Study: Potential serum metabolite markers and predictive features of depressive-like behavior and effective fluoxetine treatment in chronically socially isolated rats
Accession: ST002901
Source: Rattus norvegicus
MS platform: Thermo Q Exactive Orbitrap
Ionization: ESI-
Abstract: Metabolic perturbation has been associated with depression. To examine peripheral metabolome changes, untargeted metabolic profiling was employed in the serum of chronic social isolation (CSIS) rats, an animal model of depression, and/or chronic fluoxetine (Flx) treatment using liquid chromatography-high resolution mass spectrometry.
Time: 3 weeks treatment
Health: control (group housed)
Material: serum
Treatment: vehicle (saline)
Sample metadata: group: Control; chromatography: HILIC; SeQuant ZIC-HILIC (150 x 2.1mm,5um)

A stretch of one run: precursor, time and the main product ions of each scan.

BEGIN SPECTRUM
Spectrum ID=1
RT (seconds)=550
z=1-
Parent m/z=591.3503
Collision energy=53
# m/z|intensità
61.908|134
63.055|140
78.959|999
91.974|480
287.226|169
322.267|163
328.712|164
529.071|165
531.326|570
591.350|665
END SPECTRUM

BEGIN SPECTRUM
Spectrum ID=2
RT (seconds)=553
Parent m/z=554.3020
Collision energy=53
# m/z|intensità
78.959|999
91.973|24
152.997|56
168.044|61
224.070|43
269.249|376
279.233|390
494.325|229
504.310|368
554.298|150
END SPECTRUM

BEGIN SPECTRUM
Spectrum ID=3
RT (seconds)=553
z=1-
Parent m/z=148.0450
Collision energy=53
# m/z|intensità
56.228|504
58.342|490
59.767|484
68.963|467
73.805|614
84.960|494
96.564|481
148.045|999
END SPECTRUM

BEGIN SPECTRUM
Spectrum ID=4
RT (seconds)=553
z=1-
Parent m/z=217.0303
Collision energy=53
# m/z|intensità
50.531|275
53.431|276
54.311|335
86.192|394
91.974|999
108.524|431
110.103|364
217.030|457
END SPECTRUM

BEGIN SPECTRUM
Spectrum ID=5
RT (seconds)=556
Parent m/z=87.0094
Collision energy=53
# m/z|intensità
50.062|104
87.009|999
END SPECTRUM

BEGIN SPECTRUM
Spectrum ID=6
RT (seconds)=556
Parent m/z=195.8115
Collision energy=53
# m/z|intensità
91.974|95
138.069|34
160.843|999
195.812|291
END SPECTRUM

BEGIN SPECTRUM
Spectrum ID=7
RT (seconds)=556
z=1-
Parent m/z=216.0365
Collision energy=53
# m/z|intensità
50.272|273
52.664|283
55.381|327
57.494|292
65.401|270
69.705|291
91.779|334
91.974|999
104.523|316
109.522|336
127.990|336
145.588|341
END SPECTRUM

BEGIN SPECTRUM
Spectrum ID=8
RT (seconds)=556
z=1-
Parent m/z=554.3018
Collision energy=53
# m/z|intensità
54.970|24
78.959|999
91.974|100
152.997|39
168.044|46
215.794|35
224.071|34
269.250|55
270.251|54
279.232|193
280.237|473
387.250|36
495.330|54
505.314|522
END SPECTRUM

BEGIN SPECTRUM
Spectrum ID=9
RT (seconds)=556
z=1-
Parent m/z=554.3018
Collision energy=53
# m/z|intensità
78.959|999
91.971|32
91.977|41
152.997|47
168.045|40
224.070|42
279.233|397
280.238|29
281.249|308
504.310|372
506.325|237
END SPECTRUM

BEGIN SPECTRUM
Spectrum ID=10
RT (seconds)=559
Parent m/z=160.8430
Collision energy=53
# m/z|intensità
53.937|9
136.957|10
143.289|10
160.843|999
END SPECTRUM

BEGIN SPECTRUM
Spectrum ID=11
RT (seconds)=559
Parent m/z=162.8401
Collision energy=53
# m/z|intensità
91.973|16
91.978|11
162.840|999
END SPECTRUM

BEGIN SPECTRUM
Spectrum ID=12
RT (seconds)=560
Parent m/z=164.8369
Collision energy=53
# m/z|intensità
58.409|29
64.197|28
71.958|27
75.839|28
83.304|33
146.546|39
164.837|999
END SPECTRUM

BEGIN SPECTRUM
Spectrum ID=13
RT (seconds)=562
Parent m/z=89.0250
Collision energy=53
# m/z|intensità
71.014|31
87.009|20
89.025|999
END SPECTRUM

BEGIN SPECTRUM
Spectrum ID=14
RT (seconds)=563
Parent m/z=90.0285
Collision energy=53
# m/z|intensità
50.782|39
67.193|37
80.245|43
90.028|999
END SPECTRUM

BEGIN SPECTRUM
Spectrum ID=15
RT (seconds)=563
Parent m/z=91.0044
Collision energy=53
# m/z|intensità
56.229|999
60.188|838
69.639|865
88.066|920
END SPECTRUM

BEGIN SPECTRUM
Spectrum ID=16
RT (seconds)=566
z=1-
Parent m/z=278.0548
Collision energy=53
# m/z|intensità
66.959|823
72.010|815
107.004|959
118.154|914
172.954|995
179.144|999
257.979|984
END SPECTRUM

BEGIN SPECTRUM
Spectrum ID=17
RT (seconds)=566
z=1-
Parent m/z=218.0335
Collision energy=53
# m/z|intensità
50.406|293
58.123|278
76.732|293
91.976|999
98.887|377
149.709|350
206.865|404
END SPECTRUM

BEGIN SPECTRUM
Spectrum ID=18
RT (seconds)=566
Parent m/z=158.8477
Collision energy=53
# m/z|intensità
88.992|68
91.976|152
99.042|58
141.938|61
158.848|999
END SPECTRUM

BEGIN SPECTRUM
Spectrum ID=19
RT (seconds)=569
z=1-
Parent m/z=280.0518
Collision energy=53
# m/z|intensità
50.949|606
51.170|633
53.412|621
62.708|579
63.721|636
87.170|715
91.973|999
116.267|663
131.256|738
135.150|699
271.555|718
END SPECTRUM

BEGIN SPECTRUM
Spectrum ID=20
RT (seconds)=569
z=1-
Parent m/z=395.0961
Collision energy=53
# m/z|intensità
51.800|36
60.255|35
72.829|46
78.813|52
79.280|41
81.195|45
91.572|45
95.481|47
101.249|41
215.034|999
247.744|44
END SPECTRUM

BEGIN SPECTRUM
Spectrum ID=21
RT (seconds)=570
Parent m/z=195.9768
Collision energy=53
# m/z|intensità
70.946|58
72.943|43
87.973|22
160.843|999
END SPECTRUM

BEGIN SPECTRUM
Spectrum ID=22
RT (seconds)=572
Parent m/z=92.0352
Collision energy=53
# m/z|intensità
50.098|70
59.030|80
76.052|74
92.035|999
END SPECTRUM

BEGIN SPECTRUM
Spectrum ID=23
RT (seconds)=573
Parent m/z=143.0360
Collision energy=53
# m/z|intensità
54.903|323
69.035|447
71.014|999
85.030|414
87.010|427
91.975|762
143.036|508
END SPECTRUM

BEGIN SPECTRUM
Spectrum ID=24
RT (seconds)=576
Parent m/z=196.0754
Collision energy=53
# m/z|intensità
59.014|73
123.057|29
146.084|76
160.843|999
END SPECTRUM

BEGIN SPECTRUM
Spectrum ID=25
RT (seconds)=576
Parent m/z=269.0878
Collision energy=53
# m/z|intensità
63.048|429
70.941|367
89.025|999
91.975|436
103.101|450
139.154|432
228.179|454
END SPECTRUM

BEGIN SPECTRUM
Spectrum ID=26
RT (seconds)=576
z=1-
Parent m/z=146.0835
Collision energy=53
# m/z|intensità
57.034|133
59.014|999
74.942|77
126.058|99
146.084|360
END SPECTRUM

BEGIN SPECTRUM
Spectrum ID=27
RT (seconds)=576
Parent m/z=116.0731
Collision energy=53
# m/z|intensità
58.764|61
88.647|55
116.073|999
END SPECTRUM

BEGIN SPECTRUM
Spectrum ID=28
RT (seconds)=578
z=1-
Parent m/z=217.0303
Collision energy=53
# m/z|intensità
59.014|251
62.899|236
174.067|289
217.030|999
END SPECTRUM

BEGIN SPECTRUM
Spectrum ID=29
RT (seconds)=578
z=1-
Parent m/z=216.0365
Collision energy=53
# m/z|intensità
51.001|182
53.426|177
54.390|177
60.579|211
69.242|239
216.037|999
END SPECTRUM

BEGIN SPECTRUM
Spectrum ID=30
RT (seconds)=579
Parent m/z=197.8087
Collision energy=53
# m/z|intensità
160.843|395
162.840|999
197.809|495
END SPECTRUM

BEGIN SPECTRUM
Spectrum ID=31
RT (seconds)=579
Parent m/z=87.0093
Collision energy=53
# m/z|intensità
51.013|40
52.796|35
53.565|41
57.391|32
70.480|40
72.993|98
87.009|999
END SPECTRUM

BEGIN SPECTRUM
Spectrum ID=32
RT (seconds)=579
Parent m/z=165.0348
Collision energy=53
# m/z|intensità
79.958|908
80.966|122
106.982|120
124.009|56
165.035|999
END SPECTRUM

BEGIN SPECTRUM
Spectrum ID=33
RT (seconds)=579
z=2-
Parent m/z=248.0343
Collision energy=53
# m/z|intensità
71.014|136
79.958|724
80.966|232
93.035|201
95.853|88
109.026|218
119.052|420
121.031|999
135.046|131
160.019|141
165.582|81
241.087|131
321.045|423
415.733|94
END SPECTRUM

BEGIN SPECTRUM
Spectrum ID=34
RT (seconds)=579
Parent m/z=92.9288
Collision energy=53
# m/z|intensità
56.180|87
56.241|90
87.219|115
92.929|999
END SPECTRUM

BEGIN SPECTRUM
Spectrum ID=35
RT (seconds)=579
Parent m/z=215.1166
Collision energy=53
# m/z|intensità
55.924|784
60.070|968
91.975|999
205.142|944
END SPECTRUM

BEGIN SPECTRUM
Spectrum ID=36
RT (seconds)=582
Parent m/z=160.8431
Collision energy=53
# m/z|intensità
59.014|9
71.014|11
85.030|9
160.843|999
END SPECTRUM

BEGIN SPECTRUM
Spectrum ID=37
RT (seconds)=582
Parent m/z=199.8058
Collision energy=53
# m/z|intensità
66.941|75
124.980|82
162.840|999
164.837|870
199.806|689
END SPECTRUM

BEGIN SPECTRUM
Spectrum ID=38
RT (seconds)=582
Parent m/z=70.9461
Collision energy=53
# m/z|intensità
55.089|633
56.864|518
59.884|603
70.946|999
END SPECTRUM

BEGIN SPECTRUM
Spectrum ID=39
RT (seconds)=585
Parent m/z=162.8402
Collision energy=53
# m/z|intensità
162.840|999
162.869|7
END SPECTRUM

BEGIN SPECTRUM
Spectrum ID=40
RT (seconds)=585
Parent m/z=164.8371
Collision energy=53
# m/z|intensità
79.958|92
87.270|11
99.210|11
104.630|12
106.376|12
113.235|10
164.837|999
END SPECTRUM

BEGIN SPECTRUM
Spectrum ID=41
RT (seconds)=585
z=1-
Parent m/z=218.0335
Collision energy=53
# m/z|intensità
75.568|792
198.032|939
218.033|999
END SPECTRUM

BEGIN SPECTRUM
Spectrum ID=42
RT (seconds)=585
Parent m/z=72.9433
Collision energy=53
# m/z|intensità
57.061|397
58.871|420
60.288|372
72.943|999
END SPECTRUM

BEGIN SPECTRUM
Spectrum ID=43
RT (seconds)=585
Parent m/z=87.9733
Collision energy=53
# m/z|intensità
63.339|999
END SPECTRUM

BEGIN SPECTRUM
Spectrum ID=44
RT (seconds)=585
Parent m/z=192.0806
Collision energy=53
# m/z|intensità
61.813|751
67.614|759
78.477|729
79.557|937
86.429|786
111.775|863
132.031|999
184.255|791
END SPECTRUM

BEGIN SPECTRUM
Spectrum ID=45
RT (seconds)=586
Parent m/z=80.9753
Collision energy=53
# m/z|intensità
54.053|886
58.185|995
65.126|999
END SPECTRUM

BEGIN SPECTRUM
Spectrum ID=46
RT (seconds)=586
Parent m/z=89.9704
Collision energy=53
# m/z|intensità
56.337|878
70.366|914
70.848|877
71.202|957
71.528|999
END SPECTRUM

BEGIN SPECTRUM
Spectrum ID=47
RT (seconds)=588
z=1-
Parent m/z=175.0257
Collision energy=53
# m/z|intensità
50.236|155
51.092|151
51.812|140
59.013|150
62.853|187
64.876|182
87.009|999
97.714|208
171.334|206
END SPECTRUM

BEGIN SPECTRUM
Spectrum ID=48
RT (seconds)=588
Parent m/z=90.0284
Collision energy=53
# m/z|intensità
52.003|48
53.872|50
74.536|49
87.718|54
90.028|999
END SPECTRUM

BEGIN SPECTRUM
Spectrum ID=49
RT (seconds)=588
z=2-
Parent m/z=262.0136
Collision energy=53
# m/z|intensità
59.014|212
64.685|159
78.508|157
79.958|999
86.742|184
117.036|333
170.305|159
193.869|165
234.143|209
268.037|198
269.045|799
349.003|609
415.623|195
442.000|192
END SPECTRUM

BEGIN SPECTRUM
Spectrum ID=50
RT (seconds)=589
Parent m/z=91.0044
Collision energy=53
# m/z|intensità
59.897|957
61.737|922
67.557|912
74.784|999
80.610|931
END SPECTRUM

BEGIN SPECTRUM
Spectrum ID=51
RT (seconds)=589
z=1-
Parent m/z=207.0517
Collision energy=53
# m/z|intensità
89.711|942
91.974|999
95.454|704
98.074|714
END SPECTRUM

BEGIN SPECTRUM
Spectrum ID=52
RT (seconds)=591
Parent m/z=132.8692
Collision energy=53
# m/z|intensità
60.998|50
71.014|178
91.974|100
115.005|283
132.869|999
END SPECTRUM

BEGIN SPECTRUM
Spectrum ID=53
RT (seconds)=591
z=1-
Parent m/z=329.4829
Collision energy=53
# m/z|intensità
70.946|999
72.943|627
87.973|438
91.973|535
140.978|372
159.980|434
176.824|387
END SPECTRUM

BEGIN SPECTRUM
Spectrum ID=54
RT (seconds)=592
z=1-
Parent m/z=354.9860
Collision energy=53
# m/z|intensità
70.946|999
81.945|395
91.973|522
254.964|515
305.011|546
END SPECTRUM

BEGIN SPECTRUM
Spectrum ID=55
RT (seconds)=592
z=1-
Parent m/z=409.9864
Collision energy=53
# m/z|intensità
65.062|457
70.946|999
72.943|728
74.902|484
93.049|535
94.047|464
114.105|509
152.806|578
389.341|563
END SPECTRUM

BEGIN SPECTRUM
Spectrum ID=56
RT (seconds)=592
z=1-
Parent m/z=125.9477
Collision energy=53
# m/z|intensità
50.563|441
53.526|539
65.220|459
72.943|999
76.440|552
END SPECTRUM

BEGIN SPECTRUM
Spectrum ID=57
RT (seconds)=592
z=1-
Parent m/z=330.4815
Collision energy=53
# m/z|intensità
70.946|829
91.973|999
106.919|488
249.873|535
END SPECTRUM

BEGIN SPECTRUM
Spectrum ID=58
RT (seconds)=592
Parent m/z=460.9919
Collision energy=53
# m/z|intensità
55.067|421
55.614|385
57.393|408
70.946|795
73.818|444
84.540|460
87.809|460
91.976|999
104.380|452
118.239|419
139.236|511
END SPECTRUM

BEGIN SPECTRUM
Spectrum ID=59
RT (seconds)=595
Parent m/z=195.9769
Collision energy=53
# m/z|intensità
70.946|177
72.943|223
87.973|37
89.970|36
158.849|22
160.843|999
END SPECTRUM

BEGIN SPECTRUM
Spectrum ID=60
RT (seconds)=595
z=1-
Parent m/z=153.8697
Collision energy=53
# m/z|intensità
84.654|234
113.596|218
137.093|211
153.870|999
END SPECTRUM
